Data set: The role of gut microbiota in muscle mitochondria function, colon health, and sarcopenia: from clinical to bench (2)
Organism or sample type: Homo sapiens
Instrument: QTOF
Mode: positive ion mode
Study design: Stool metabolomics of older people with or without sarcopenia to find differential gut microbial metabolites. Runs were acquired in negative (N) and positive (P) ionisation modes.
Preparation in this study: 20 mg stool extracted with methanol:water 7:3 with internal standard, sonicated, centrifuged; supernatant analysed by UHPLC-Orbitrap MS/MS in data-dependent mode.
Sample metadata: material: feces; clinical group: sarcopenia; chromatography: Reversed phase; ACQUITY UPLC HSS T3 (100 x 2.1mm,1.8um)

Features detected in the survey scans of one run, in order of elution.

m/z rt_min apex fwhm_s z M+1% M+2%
277.158 3.79 4.7e2 3 - - -
163.112 3.79 2.9e2 10 - - -
376.223 3.80 4.1e2 5 - - -
271.153 3.80 3.9e2 3 - - -
121.102 3.80 2.9e2 6 - - -
400.232 3.81 1.1e3 3 - - -
265.142 3.81 5.6e2 38 - - -
288.180 3.81 4.5e2 2 - - -
339.141 3.81 3.8e2 8 - - -
257.139 3.81 3.4e2 4 - - -
422.214 3.82 1.1e3 3 - - -
346.222 3.83 1.6e3 3 - - -
113.060 3.83 6.8e2 45 - - -
155.107 3.83 6.6e2 20 - - -
340.178 3.83 3.1e2 2 - - -
100.076 3.83 2.7e2 3 - - -
274.163 3.83 2.6e2 11 - - -
223.132 3.84 1.1e3 46 - - -
109.101 3.84 5.6e2 22 - - -
565.394 3.84 3.5e2 2 - - -
130.108 3.84 3.2e2 3 - - -
155.070 3.84 3.2e2 9 - - -
235.132 3.84 3.1e2 6 - - -
221.117 3.84 1.1e3 31 - - -
267.158 3.84 4.8e2 30 - - -
193.170 3.84 2.9e2 7 - - -
428.217 3.85 5.6e2 3 - - -
123.081 3.85 5.0e2 53 - - -
125.026 3.85 3.6e2 3 - - -
141.040 3.85 3.2e2 12 - - -
183.138 3.86 5.0e2 29 - - -
137.060 3.86 3.4e2 24 - - -
83.050 3.86 2.9e2 6 - - -
736.430 3.87 1.6e3 3 1 33 -
741.386 3.87 1.0e3 2 - - -
211.096 3.87 4.5e2 16 - - -
249.043 3.87 4.1e2 2 - - -
241.145 3.88 1.4e3 7 - - -
291.125 3.88 1.1e3 3 - - -
309.131 3.88 4.2e2 30 - - -
163.112 3.88 3.4e2 15 - - -
623.306 3.88 3.1e2 2 - - -
194.116 3.88 2.8e2 4 - - -
99.044 3.89 8.0e2 52 - - -
172.134 3.89 4.7e2 17 - - -
67.054 3.89 3.6e2 14 - - -
273.063 3.89 6.7e2 2 - - -
309.179 3.90 6.7e2 4 - - -
327.171 3.90 4.1e2 2 - - -
259.202 3.91 1.1e3 7 - - -
701.391 3.91 9.9e2 2 - - -
372.237 3.91 5.4e2 4 - - -
445.280 3.91 4.4e2 3 - - -
107.049 3.91 3.2e2 8 - - -
404.169 3.93 1.5e3 5 1 32 -
197.117 3.93 9.4e2 27 - - -
337.169 3.93 8.8e2 10 - - -
125.096 3.93 6.9e2 9 - - -
228.124 3.93 5.8e2 15 - - -
95.085 3.93 5.8e2 45 - - -
79.055 3.93 5.0e2 48 - - -
271.153 3.93 3.8e2 12 - - -
325.161 3.93 3.4e2 5 - - -
100.076 3.93 3.2e2 4 - - -
169.122 3.93 2.7e2 4 - - -
183.101 3.94 1.2e3 17 - - -
211.034 3.94 8.2e2 3 - - -
369.165 3.94 8.1e2 4 - - -
265.038 3.94 6.9e2 3 - - -
179.107 3.94 6.9e2 33 - - -
246.043 3.94 4.8e2 3 - - -
339.178 3.94 4.7e2 45 - - -
297.130 3.94 4.7e2 39 - - -
500.238 3.94 4.6e2 5 - - -
93.070 3.94 4.2e2 41 - - -
299.147 3.94 3.6e2 14 - - -
229.191 3.94 3.0e2 2 - - -
137.060 3.94 2.6e2 4 - - -
347.185 3.94 1.3e3 3 1 27 -
181.122 3.94 1.2e3 43 - - -
237.110 3.94 1.0e3 24 - - -
81.070 3.94 8.6e2 33 - - -
780.456 3.94 8.2e2 2 - - -
413.120 3.94 7.1e2 2 - - -
399.246 3.94 4.6e2 2 - - -
107.086 3.94 4.3e2 24 - - -
111.080 3.94 3.6e2 11 - - -
287.020 3.94 3.5e2 2 - - -
135.117 3.94 3.3e2 4 - - -
121.101 3.94 3.1e2 6 - - -
83.050 3.94 2.7e2 3 - - -
239.126 3.95 1.4e3 36 - - -
295.152 3.95 9.3e2 33 - - -
785.411 3.95 5.5e2 2 - - -
321.168 3.95 4.5e2 39 - - -
113.096 3.95 4.2e2 7 - - -
241.105 3.95 4.2e2 7 - - -
518.317 3.95 4.1e2 3 - - -
520.793 3.95 4.0e2 3 - - -
255.121 3.95 3.4e2 7 - - -
